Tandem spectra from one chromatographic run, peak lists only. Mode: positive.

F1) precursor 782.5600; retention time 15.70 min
763.127: 100; 642.441: 68; 506.337: 55; 342.203: 50; 553.372: 41; 774.657: 41; 505.329: 38; 736.386: 38; 327.330: 36; 569.690: 34; 447.310: 33; 393.979: 32; 699.488: 29; 701.768: 29; 157.128: 28; 232.133: 28; 265.886: 28; 380.253: 28

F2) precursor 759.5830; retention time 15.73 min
591.330: 100; 552.447: 90; 719.989: 80; 196.095: 77; 617.898: 77; 282.042: 73; 534.167: 73; 426.306: 70; 479.950: 67; 505.116: 67; 532.365: 63; 713.435: 63; 241.249: 60; 385.142: 60; 719.560: 60

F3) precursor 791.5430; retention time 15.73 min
791.553: 100; 645.307: 7; 518.392: 6; 770.536: 6; 464.988: 6; 567.226: 5; 579.537: 5; 352.272: 5; 399.358: 5; 660.955: 4; 83.086: 4; 538.340: 4; 577.336: 4; 705.553: 4; 707.500: 4

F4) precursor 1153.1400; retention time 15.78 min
588.553: 100; 587.559: 88; 587.541: 48; 589.565: 16; 1129.361: 11; 588.583: 10; 1000.759: 9; 172.980: 9; 740.998: 8; 881.907: 7; 526.243: 6; 445.369: 5; 589.539: 5; 592.690: 5; 811.599: 5; 839.889: 5; 859.814: 5; 1113.012: 5

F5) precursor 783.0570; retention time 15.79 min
762.251: 100; 186.129: 70; 115.080: 67; 319.155: 53; 766.731: 42; 451.102: 38; 729.478: 34; 416.188: 31; 426.036: 29; 445.272: 29; 482.394: 27; 670.968: 27; 779.005: 27; 780.256: 27; 433.098: 26; 502.188: 26; 638.349: 25; 699.423: 25

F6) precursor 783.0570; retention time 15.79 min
231.204: 100; 747.477: 88; 639.582: 81; 634.895: 68; 556.432: 61; 103.074: 59; 288.159: 59; 595.386: 59; 741.911: 59; 244.173: 54; 322.204: 51; 641.913: 51; 495.393: 49; 603.673: 49; 609.230: 49; 700.968: 49; 467.367: 46; 691.701: 46

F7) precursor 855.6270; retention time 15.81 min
855.635: 100; 432.202: 9; 790.220: 7; 706.991: 6; 751.245: 5; 377.217: 5; 548.483: 5; 493.087: 5; 668.111: 5; 765.495: 4

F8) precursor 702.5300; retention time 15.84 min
439.396: 100; 59.055: 90; 503.304: 69; 544.428: 52; 616.439: 52; 358.149: 47; 657.379: 45; 408.171: 43; 657.510: 41; 658.387: 40; 647.483: 38; 115.079: 34; 281.152: 34; 376.697: 33; 661.511: 33; 89.063: 31; 516.584: 31; 575.486: 31

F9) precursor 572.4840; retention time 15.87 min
345.135: 100; 436.776: 77; 188.066: 40; 391.087: 31; 273.093: 28; 481.706: 28; 497.858: 28

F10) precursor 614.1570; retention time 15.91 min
358.080: 100; 357.072: 53; 283.052: 43; 232.203: 42; 356.064: 37; 359.063: 35; 573.518: 29; 223.105: 28; 377.217: 28; 282.056: 24; 341.004: 24; 360.068: 23; 311.215: 22; 356.080: 22; 491.078: 22; 265.179: 21; 597.131: 21; 337.237: 19

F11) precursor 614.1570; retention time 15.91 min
357.072: 100; 283.058: 78; 357.058: 78; 356.074: 69; 269.010: 68; 133.090: 65; 133.083: 61; 158.027: 52; 324.124: 52; 89.065: 44; 361.068: 44; 285.062: 42; 359.090: 41; 597.393: 39; 217.085: 37; 415.274: 37; 328.959: 34; 403.978: 34

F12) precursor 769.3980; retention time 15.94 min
438.283: 100; 267.038: 94; 496.917: 71; 513.542: 71; 725.430: 71; 567.776: 59; 684.628: 59; 495.764: 53; 613.409: 53; 634.468: 53

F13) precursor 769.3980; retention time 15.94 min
744.164: 100; 429.425: 96; 460.302: 57; 427.164: 52; 614.869: 48; 764.635: 48; 319.213: 46; 446.284: 43; 589.837: 43; 624.953: 43; 255.153: 39; 262.896: 39; 409.021: 39

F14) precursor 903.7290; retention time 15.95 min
903.732: 100; 731.555: 10; 881.595: 8; 883.618: 8; 788.524: 7; 335.216: 7; 521.303: 6; 237.108: 5; 724.472: 5; 837.104: 5

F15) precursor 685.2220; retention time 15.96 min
247.027: 100; 175.133: 79; 378.386: 78; 574.888: 76; 409.265: 72; 588.484: 62; 604.920: 62; 374.038: 57; 583.970: 50; 342.321: 45; 371.239: 45; 322.198: 43; 351.219: 43; 514.809: 43; 657.349: 43; 226.954: 41; 233.180: 41; 506.334: 41

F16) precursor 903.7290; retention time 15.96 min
903.722: 100; 877.627: 13; 453.201: 11; 768.890: 8; 661.593: 7; 754.087: 7; 751.902: 6; 829.723: 5; 894.667: 5; 183.222: 5; 235.159: 5; 461.379: 5; 867.701: 5; 133.085: 4; 353.233: 4; 876.584: 4; 690.982: 4; 860.759: 4

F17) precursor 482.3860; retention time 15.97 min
441.296: 100; 442.299: 20; 465.242: 12; 442.312: 11; 231.105: 9; 203.062: 8; 175.001: 8; 265.225: 7; 195.124: 6; 89.062: 5; 283.171: 5

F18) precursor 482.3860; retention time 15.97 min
441.303: 100; 442.311: 24; 133.085: 22; 321.333: 17; 348.076: 13; 443.216: 11; 177.115: 10; 441.282: 10; 107.970: 9; 130.044: 9; 249.082: 9; 442.297: 9; 289.132: 9; 107.965: 5; 251.132: 5; 89.060: 5; 246.117: 5

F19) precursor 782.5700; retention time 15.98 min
782.581: 100; 528.341: 7; 683.972: 7; 737.569: 6; 700.995: 5; 438.775: 5; 496.853: 4; 573.400: 4; 604.931: 4; 703.452: 4; 354.116: 3; 273.180: 3; 410.281: 3; 680.956: 3; 626.359: 3; 657.895: 3; 714.209: 3; 605.970: 3

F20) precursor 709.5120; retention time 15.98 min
664.441: 100; 664.466: 87; 608.383: 80; 566.279: 58; 626.370: 55; 261.075: 53; 624.932: 48; 687.789: 48; 548.567: 43; 224.061: 42; 196.206: 40; 327.052: 40; 552.332: 40; 285.034: 37; 496.279: 37; 635.486: 37; 681.576: 37; 675.540: 35

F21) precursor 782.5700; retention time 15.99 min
782.582: 100; 691.465: 15; 525.838: 8; 667.468: 8; 667.246: 7; 703.931: 7; 256.274: 6; 237.146: 6; 419.255: 6; 488.330: 6; 650.213: 6; 351.173: 5; 698.446: 5; 427.780: 5; 334.189: 4; 185.114: 4; 589.250: 4; 411.906: 4

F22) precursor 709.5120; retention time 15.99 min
400.751: 100; 553.443: 76; 664.443: 67; 493.409: 55; 543.287: 55; 439.863: 53; 668.497: 53; 428.321: 43; 609.394: 43; 675.489: 43; 686.807: 43; 634.911: 41; 665.474: 41; 509.190: 39; 687.134: 39; 332.222: 37; 664.475: 37

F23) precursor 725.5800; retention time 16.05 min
685.447: 100; 686.430: 39; 579.267: 15; 221.092: 12; 709.668: 10; 661.177: 10; 707.783: 10; 561.343: 9; 239.237: 9; 572.788: 9; 667.422: 9; 309.054: 9; 451.302: 9; 563.381: 8; 644.993: 8; 707.625: 8; 687.118: 8

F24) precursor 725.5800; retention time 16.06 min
725.591: 100; 685.430: 22; 599.462: 5; 514.454: 3; 164.012: 3; 508.299: 3; 535.222: 3; 427.224: 3; 560.712: 2; 634.162: 2; 400.168: 2; 533.702: 2; 311.006: 2; 500.296: 2; 261.725: 2; 685.472: 2; 623.397: 2; 697.372: 2

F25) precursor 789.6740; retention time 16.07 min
687.821: 100; 672.624: 89; 684.961: 75; 330.232: 57; 686.473: 52; 619.956: 38; 681.952: 37; 772.905: 37; 496.319: 32; 713.186: 31; 402.917: 28; 466.070: 28; 689.079: 28; 766.861: 28

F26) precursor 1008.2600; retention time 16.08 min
1008.246: 100; 765.302: 10; 886.249: 6; 992.733: 4; 965.031: 4; 347.065: 3; 989.973: 3; 707.029: 3; 447.894: 3; 913.947: 2

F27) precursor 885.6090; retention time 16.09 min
885.598: 100; 538.108: 27; 215.145: 24; 427.295: 22; 570.707: 22; 430.291: 19; 553.169: 19; 601.433: 18; 715.428: 18; 801.956: 18; 635.946: 17; 709.465: 17; 725.720: 17; 801.511: 17

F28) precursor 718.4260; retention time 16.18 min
635.028: 100; 653.630: 93; 209.078: 90; 296.996: 86; 301.082: 83; 678.501: 76; 301.066: 72; 295.130: 69; 553.431: 69; 242.974: 66; 186.128: 62; 700.685: 62

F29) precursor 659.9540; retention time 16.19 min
383.219: 100; 603.507: 95; 189.168: 60; 491.273: 57; 560.288: 57; 625.272: 57; 576.967: 50; 411.377: 48; 391.049: 43; 595.306: 43

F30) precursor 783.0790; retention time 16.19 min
783.082: 100; 530.823: 15; 696.464: 13; 512.326: 8; 768.891: 6; 447.290: 6; 598.252: 6; 185.016: 5; 525.833: 5; 361.231: 5; 437.297: 5

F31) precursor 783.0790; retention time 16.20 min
783.078: 100; 415.261: 21; 178.096: 9; 504.319: 9; 711.491: 8; 410.947: 8; 418.451: 8; 657.935: 8; 742.408: 8; 699.260: 7; 342.200: 7; 563.396: 7; 193.080: 7; 513.324: 7

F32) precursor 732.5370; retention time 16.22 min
732.531: 100; 260.931: 26; 410.357: 23; 690.985: 21; 459.348: 19; 376.901: 17; 715.443: 15; 221.025: 14; 714.391: 14; 649.413: 13; 375.174: 12; 687.401: 12

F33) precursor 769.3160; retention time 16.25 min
728.527: 100; 600.930: 79; 588.437: 71; 748.330: 68; 667.866: 65; 610.523: 62; 723.373: 62; 479.204: 59; 597.310: 59; 700.047: 59; 723.173: 59; 98.066: 56; 395.230: 56; 412.245: 56; 441.105: 56

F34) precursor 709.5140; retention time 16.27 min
664.499: 100; 687.114: 76; 665.474: 62; 608.401: 59; 409.765: 50; 506.386: 50; 467.384: 41; 687.496: 38; 267.093: 35; 610.420: 35; 686.802: 35; 119.086: 33; 427.248: 33; 530.695: 30; 279.094: 27; 596.035: 27; 609.392: 27

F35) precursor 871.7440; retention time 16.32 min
639.679: 100; 790.917: 95; 401.173: 91; 637.949: 91; 686.477: 91; 727.531: 91; 595.904: 86; 231.187: 82; 672.813: 82; 790.003: 82

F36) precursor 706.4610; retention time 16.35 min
678.469: 100; 663.484: 55; 531.876: 54; 703.059: 54; 608.397: 43; 700.859: 39; 674.397: 37; 689.558: 37; 156.065: 36; 309.211: 36; 117.096: 34; 133.083: 34; 563.250: 34

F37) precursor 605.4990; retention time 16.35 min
605.495: 100; 177.059: 46; 297.086: 32; 351.042: 23; 480.931: 23; 430.325: 19

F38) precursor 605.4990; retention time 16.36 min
605.491: 100; 462.091: 60; 330.192: 59; 526.663: 45; 338.241: 35; 189.050: 31; 560.410: 31; 571.399: 31

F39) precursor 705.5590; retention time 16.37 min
705.549: 100; 679.434: 86; 281.988: 81; 609.726: 62; 333.292: 61; 647.568: 50; 563.492: 40; 327.304: 38; 663.472: 38; 560.994: 34; 331.212: 31; 218.918: 30; 282.189: 30; 614.394: 30; 643.983: 30; 648.362: 30; 661.662: 30; 665.004: 28

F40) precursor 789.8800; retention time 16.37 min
721.507: 100; 772.002: 96; 760.581: 92; 440.665: 81; 615.409: 81; 776.492: 81; 545.014: 69; 705.021: 69; 724.872: 69; 789.880: 69

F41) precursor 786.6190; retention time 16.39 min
786.625: 100; 157.113: 8; 532.465: 7; 640.066: 7; 563.233: 6; 751.395: 6; 412.374: 5; 560.929: 5; 264.973: 5; 117.086: 4; 195.061: 4; 388.226: 4; 496.315: 4; 689.566: 4; 531.219: 4; 539.889: 4; 564.385: 4; 651.240: 4

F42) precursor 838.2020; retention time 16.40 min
838.214: 100; 489.135: 24; 770.589: 18; 713.493: 13; 505.655: 13; 757.688: 11; 251.183: 11; 295.106: 9; 454.084: 9; 559.901: 9; 371.115: 8; 404.055: 8; 801.575: 8; 466.298: 8; 545.816: 7; 754.922: 7; 801.790: 7; 825.554: 7

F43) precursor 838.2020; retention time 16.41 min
838.191: 100; 225.079: 13; 825.005: 8; 805.545: 7; 753.005: 6; 311.132: 5; 447.107: 5; 782.448: 5; 215.063: 5; 369.053: 5; 371.171: 4; 644.358: 4; 754.055: 4; 355.057: 4; 581.137: 4; 769.580: 4; 223.088: 4; 508.118: 4

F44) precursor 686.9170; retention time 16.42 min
614.398: 100; 444.130: 75; 207.212: 68; 226.960: 60; 558.018: 52; 371.174: 51; 650.504: 40; 381.086: 37; 604.967: 33; 245.102: 32; 145.058: 29

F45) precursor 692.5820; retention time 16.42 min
674.631: 100; 315.210: 90; 620.443: 79; 668.112: 42; 591.317: 37; 635.605: 37; 186.121: 35; 298.283: 35; 553.369: 35; 217.087: 34; 300.207: 34; 516.985: 34; 608.169: 34; 299.283: 32; 405.239: 32; 337.019: 31; 496.903: 29; 596.225: 29

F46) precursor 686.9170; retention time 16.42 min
393.216: 100; 249.150: 40; 677.939: 38; 410.147: 36; 650.589: 35; 261.093: 33; 559.293: 33; 651.536: 33; 277.102: 32; 469.927: 32; 642.364: 32; 74.096: 30; 415.308: 30; 647.519: 30; 616.118: 29

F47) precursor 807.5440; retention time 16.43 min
807.552: 100; 578.431: 36; 722.602: 36; 552.287: 21; 722.624: 17; 210.158: 17; 789.981: 16; 174.120: 15; 497.175: 14; 554.230: 14; 614.484: 14

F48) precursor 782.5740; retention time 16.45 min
782.575: 100; 629.435: 12; 436.978: 8; 549.356: 6; 111.048: 6; 242.917: 5; 715.238: 5; 231.100: 5; 533.966: 5; 593.395: 5; 443.932: 4; 495.174: 4; 553.349: 4; 747.629: 4; 765.747: 4; 330.043: 4; 612.930: 4; 628.835: 4

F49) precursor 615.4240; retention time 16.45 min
539.345: 100; 317.214: 71; 133.103: 62; 337.152: 62; 359.314: 62; 228.173: 60; 433.920: 57; 327.072: 52; 131.087: 50; 175.139: 48; 379.090: 48

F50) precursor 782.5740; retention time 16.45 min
782.574: 100; 494.024: 7; 773.861: 6; 198.090: 6; 612.940: 5; 660.992: 5; 772.193: 5; 737.958: 5; 358.919: 4; 235.063: 4; 390.258: 4; 601.564: 4; 186.120: 3; 497.304: 3; 565.047: 3; 654.939: 3; 670.688: 3; 408.986: 3

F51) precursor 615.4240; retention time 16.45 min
287.085: 100; 416.281: 100; 415.269: 76; 519.696: 76; 133.089: 71; 259.053: 71; 534.970: 71; 375.249: 66; 158.968: 58; 173.015: 53; 227.138: 53; 568.267: 50; 196.125: 47; 203.040: 47; 282.959: 47; 283.108: 47

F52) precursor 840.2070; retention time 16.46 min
840.198: 100; 715.145: 18; 608.023: 13; 551.930: 7; 795.556: 6; 623.213: 5; 822.806: 5; 222.088: 5; 557.509: 5; 772.994: 5; 773.609: 4; 544.944: 4; 619.332: 4; 796.664: 4

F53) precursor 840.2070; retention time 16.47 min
840.204: 100; 817.909: 14; 799.602: 11; 787.040: 10; 825.416: 8; 758.970: 8; 746.988: 7; 808.530: 7; 68.057: 5; 823.040: 5; 825.547: 4; 254.950: 4; 533.915: 4; 623.526: 4; 465.146: 4; 501.126: 4; 618.989: 4; 706.021: 4

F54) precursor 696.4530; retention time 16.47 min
696.457: 100; 659.173: 16; 476.943: 8; 379.955: 7; 518.133: 7; 623.408: 7; 650.911: 7; 243.944: 6; 640.943: 6; 608.938: 5; 269.031: 5; 424.935: 5

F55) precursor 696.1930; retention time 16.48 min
532.020: 100; 480.509: 70; 367.080: 63; 578.941: 60; 520.178: 55; 395.004: 50; 471.414: 47; 654.457: 47; 417.126: 45

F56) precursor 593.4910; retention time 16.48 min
416.949: 100; 512.945: 57; 170.957: 47; 351.268: 43; 295.202: 41; 333.204: 41; 553.412: 41; 250.115: 39; 448.683: 39; 326.302: 37; 415.026: 37; 458.270: 37

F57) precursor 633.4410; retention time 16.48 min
226.952: 100; 633.448: 60; 362.930: 20; 565.483: 14; 239.157: 10; 297.996: 9; 326.979: 9; 393.295: 9; 267.167: 8; 158.963: 7; 413.101: 7; 520.925: 7; 546.885: 7; 161.023: 7; 271.057: 7; 612.154: 7; 180.200: 6; 283.255: 6

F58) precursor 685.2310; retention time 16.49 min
670.471: 100; 429.100: 81; 675.616: 67; 419.746: 55; 226.955: 54; 437.271: 51; 218.920: 42; 656.710: 40; 297.276: 37; 158.961: 36; 356.012: 33; 221.072: 30; 245.942: 30; 412.860: 28; 482.189: 28; 504.979: 28

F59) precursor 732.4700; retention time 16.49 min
732.478: 100; 560.334: 10; 677.404: 9; 650.960: 8; 424.052: 8; 729.687: 6; 461.988: 5; 460.883: 4; 482.821: 4; 460.993: 4; 637.231: 4; 692.949: 4; 446.184: 4; 691.422: 4; 692.635: 4

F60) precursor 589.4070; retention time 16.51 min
589.414: 100; 273.029: 18; 243.014: 7; 216.923: 5; 258.937: 5; 291.231: 5; 318.143: 5

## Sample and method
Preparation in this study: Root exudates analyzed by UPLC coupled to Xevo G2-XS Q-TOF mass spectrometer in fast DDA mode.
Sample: run type: pooled QC
Dataset: CoverCrop RootExudates LCMS/MS DDA
